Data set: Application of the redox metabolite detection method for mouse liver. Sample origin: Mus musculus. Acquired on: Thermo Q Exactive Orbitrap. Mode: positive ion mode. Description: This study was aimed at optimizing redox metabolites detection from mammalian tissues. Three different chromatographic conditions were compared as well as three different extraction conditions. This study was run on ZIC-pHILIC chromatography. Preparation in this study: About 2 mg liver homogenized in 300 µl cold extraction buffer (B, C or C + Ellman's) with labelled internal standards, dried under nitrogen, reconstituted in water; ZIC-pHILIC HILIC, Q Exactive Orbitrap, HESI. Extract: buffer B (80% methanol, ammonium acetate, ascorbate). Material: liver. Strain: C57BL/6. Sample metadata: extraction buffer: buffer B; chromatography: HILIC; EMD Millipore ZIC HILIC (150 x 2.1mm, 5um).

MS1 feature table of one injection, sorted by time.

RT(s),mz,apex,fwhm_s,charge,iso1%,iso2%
883,226.159,3.0e4,77,-,-,-
885,435.300,3.2e4,97,-,-,-
885,185.154,3.0e4,62,-,-,-
885,229.235,2.8e4,178,-,-,-
886,415.211,2.6e4,23,-,-,-
886,327.078,2.5e4,12,-,-,-
886,153.127,2.4e4,26,-,-,-
886,445.119,2.4e4,21,-,-,-
888,74.098,4.8e4,9,-,-,-
888,274.910,3.8e4,124,-,-,-
888,233.174,3.3e4,99,-,-,-
888,184.124,2.9e4,11,-,-,-
888,238.898,2.6e4,103,-,-,-
889,311.944,2.5e4,17,-,-,-
891,206.067,2.8e4,95,-,-,-
892,364.121,1.4e5,9,-,-,-
892,144.102,3.5e4,68,-,-,-
892,186.149,3.1e4,69,-,-,-
892,221.017,2.4e4,30,-,-,-
894,131.086,2.9e4,23,-,-,-
894,198.113,2.8e4,18,-,-,-
895,252.159,3.1e4,33,-,-,-
895,168.138,3.0e4,27,-,-,-
895,180.159,2.9e4,39,-,-,-
895,122.060,2.3e4,12,-,-,-
897,122.006,4.8e4,309,-,-,-
897,835.204,4.1e4,11,-,-,-
897,793.446,4.0e4,14,-,-,-
898,332.999,2.7e4,103,-,-,-
898,244.190,2.7e4,35,-,-,-
898,197.154,2.4e4,30,-,-,-
900,236.897,4.6e4,214,-,-,-
900,220.182,2.6e4,41,-,-,-
900,570.457,2.5e4,26,-,-,-
903,114.055,2.5e4,12,-,-,-
903,378.901,2.5e4,27,-,-,-
906,319.150,2.3e4,11,-,-,-
909,758.221,3.5e4,27,-,-,-
909,225.196,2.5e4,97,-,-,-
909,464.144,2.5e4,59,-,-,-
910,195.974,2.9e4,45,-,-,-
910,131.086,2.6e4,15,-,-,-
912,160.181,2.5e4,88,-,-,-
913,380.241,2.8e4,56,-,-,-
913,362.897,2.5e4,20,-,-,-
915,139.018,1.8e5,23,-,-,-
915,189.135,1.0e5,23,-,-,-
915,252.163,5.1e4,14,-,-,-
915,415.211,2.5e4,17,-,-,-
915,212.986,2.4e4,57,-,-,-
915,292.202,2.4e4,26,-,-,-
915,350.326,2.4e4,11,-,-,-
916,457.158,2.7e4,89,-,-,-
916,317.149,2.6e4,41,-,-,-
916,96.044,2.3e4,84,-,-,-
918,332.005,2.3e4,47,-,-,-
918,250.051,2.3e4,20,-,-,-
919,251.046,2.6e4,29,-,-,-
919,211.952,2.4e4,84,-,-,-
922,435.300,2.7e4,29,-,-,-
922,157.029,2.4e4,20,-,-,-
924,157.122,2.6e4,47,-,-,-
925,839.368,2.7e4,15,-,-,-
927,870.425,3.1e4,11,-,-,-
928,403.305,2.8e4,137,-,-,-
930,422.865,2.4e4,33,-,-,-
931,108.044,2.4e4,42,-,-,-
933,139.018,1.5e5,8,-,-,-
933,304.937,2.6e4,98,-,-,-
933,488.300,2.4e4,47,-,-,-
933,121.076,2.3e4,23,-,-,-
936,535.265,2.8e4,116,-,-,-
936,116.002,2.4e4,32,-,-,-
937,189.149,2.5e4,17,-,-,-
939,125.038,3.1e4,81,-,-,-
939,154.134,2.3e4,17,-,-,-
942,139.018,1.5e5,23,-,-,-
947,130.050,1.2e5,6,-,-,-
948,163.079,3.6e4,124,-,-,-
948,570.457,2.7e4,53,-,-,-
948,195.975,2.6e4,127,-,-,-
948,111.055,2.5e4,83,-,-,-
950,332.005,2.6e4,12,-,-,-
950,217.107,2.5e4,29,-,-,-
951,758.220,2.9e4,57,-,-,-
953,166.086,3.4e4,26,-,-,-
953,218.895,3.2e4,208,-,-,-
953,251.047,2.3e4,23,-,-,-
954,204.123,2.8e5,6,-,-,-
954,258.110,1.9e5,6,-,-,-
954,132.077,1.8e5,6,-,-,-
954,323.145,1.4e5,6,-,-,-
954,137.046,9.8e4,8,-,-,-
954,208.118,9.4e4,21,-,-,-
954,327.116,9.2e4,11,-,-,-
954,348.070,7.8e4,8,-,-,-
954,248.149,5.3e4,9,-,-,-
954,335.145,5.1e4,11,-,-,-
954,101.060,2.8e4,130,-,-,-
954,178.131,2.8e4,98,-,-,-
954,280.162,2.4e4,30,-,-,-
954,140.959,2.3e4,94,-,-,-
954,170.925,2.3e4,89,-,-,-
956,157.086,2.6e4,60,-,-,-
956,350.326,2.3e4,15,-,-,-
957,222.113,2.5e4,29,-,-,-
957,244.191,2.5e4,80,-,-,-
957,220.925,2.5e4,33,-,-,-
959,203.956,6.3e4,152,-,-,-
959,180.045,3.2e4,266,-,-,-
960,357.283,3.2e4,288,-,-,-
960,422.864,2.8e4,9,-,-,-
962,156.102,2.4e4,112,-,-,-
963,106.086,3.0e4,59,-,-,-
963,415.211,2.8e4,33,-,-,-
965,220.133,3.3e4,163,-,-,-
965,114.111,3.0e4,32,-,-,-
965,145.050,2.8e4,39,-,-,-
965,173.165,2.5e4,33,-,-,-
965,220.178,2.5e4,101,-,-,-
965,327.078,2.3e4,57,-,-,-
966,378.874,2.5e4,23,-,-,-
966,612.181,2.5e4,29,-,-,-
968,173.154,3.0e4,184,-,-,-
969,201.087,2.4e4,33,-,-,-
971,202.069,2.5e5,29,-,-,-
971,305.134,1.1e5,18,-,-,-
971,119.090,9.2e4,15,-,-,-
971,160.133,4.1e4,50,-,-,-
971,161.092,3.5e4,116,-,-,-
971,482.405,2.9e4,124,-,-,-
971,114.066,2.9e4,33,-,-,-
971,75.094,2.6e4,56,-,-,-
971,156.150,2.5e4,23,-,-,-
972,239.932,2.5e4,18,-,-,-
972,212.986,2.3e4,27,-,-,-
974,139.018,1.5e5,15,-,-,-
974,100.039,2.5e4,14,-,-,-
974,170.925,2.4e4,164,-,-,-
975,203.053,1.7e5,36,-,-,-
975,438.378,3.3e4,247,-,-,-
975,198.113,3.2e4,78,-,-,-
975,448.290,3.0e4,177,-,-,-
975,186.149,2.9e4,33,-,-,-
975,211.169,2.7e4,177,-,-,-
975,185.165,2.6e4,20,-,-,-
975,171.959,2.5e4,217,-,-,-
975,125.107,2.4e4,69,-,-,-
977,226.097,2.4e4,51,-,-,-
980,375.925,2.7e4,154,-,-,-
981,204.123,2.9e5,6,-,-,-
981,309.129,2.8e5,6,-,-,-
981,258.110,2.1e5,6,-,-,-
981,132.077,1.8e5,6,-,-,-
981,323.145,1.7e5,6,-,-,-
981,327.116,1.4e5,6,-,-,-
981,130.050,1.2e5,12,-,-,-
981,137.046,9.6e4,6,-,-,-
981,147.077,9.1e4,8,-,-,-
981,208.118,8.5e4,8,-,-,-
981,348.070,7.0e4,11,-,-,-
981,173.092,6.9e4,11,-,-,-
981,270.064,6.3e4,20,-,-,-
981,232.154,6.0e4,9,-,-,-
981,230.096,5.8e4,23,-,-,-
981,234.097,5.6e4,20,-,-,-
981,144.102,5.4e4,15,-,-,-
981,293.134,3.6e4,14,-,-,-
983,125.096,3.0e4,194,-,-,-
983,100.024,2.4e4,48,-,-,-
984,280.983,4.4e4,195,-,-,-
984,685.203,2.4e4,11,-,-,-
984,445.120,2.3e4,210,-,-,-
987,96.081,2.5e4,18,-,-,-
990,139.018,1.6e5,21,-,-,-
990,197.009,3.3e4,164,-,-,-
992,217.107,2.4e4,39,-,-,-
992,251.047,2.4e4,12,-,-,-
992,127.112,2.3e4,9,-,-,-
993,322.295,3.0e4,134,-,-,-
993,218.139,2.4e4,17,-,-,-
996,464.144,2.8e4,56,-,-,-
996,223.064,2.7e4,101,-,-,-
996,84.044,2.7e4,45,-,-,-
998,130.933,4.1e4,287,-,-,-
999,159.065,2.4e4,74,-,-,-
1001,157.122,3.5e4,71,-,-,-
1002,181.122,2.4e4,12,-,-,-
1005,96.957,7.5e4,308,-,-,-
1005,115.112,3.4e4,282,-,-,-
1005,239.128,2.5e4,81,-,-,-
1005,188.129,2.3e4,189,-,-,-
1005,346.982,2.3e4,12,-,-,-
1007,154.134,3.0e4,29,-,-,-
1007,226.097,2.3e4,21,-,-,-
1008,98.984,3.5e4,36,-,-,-
1008,173.165,2.7e4,116,-,-,-
1010,125.038,2.4e4,39,-,-,-
1010,197.154,2.3e4,130,-,-,-
1011,416.373,3.1e4,214,-,-,-
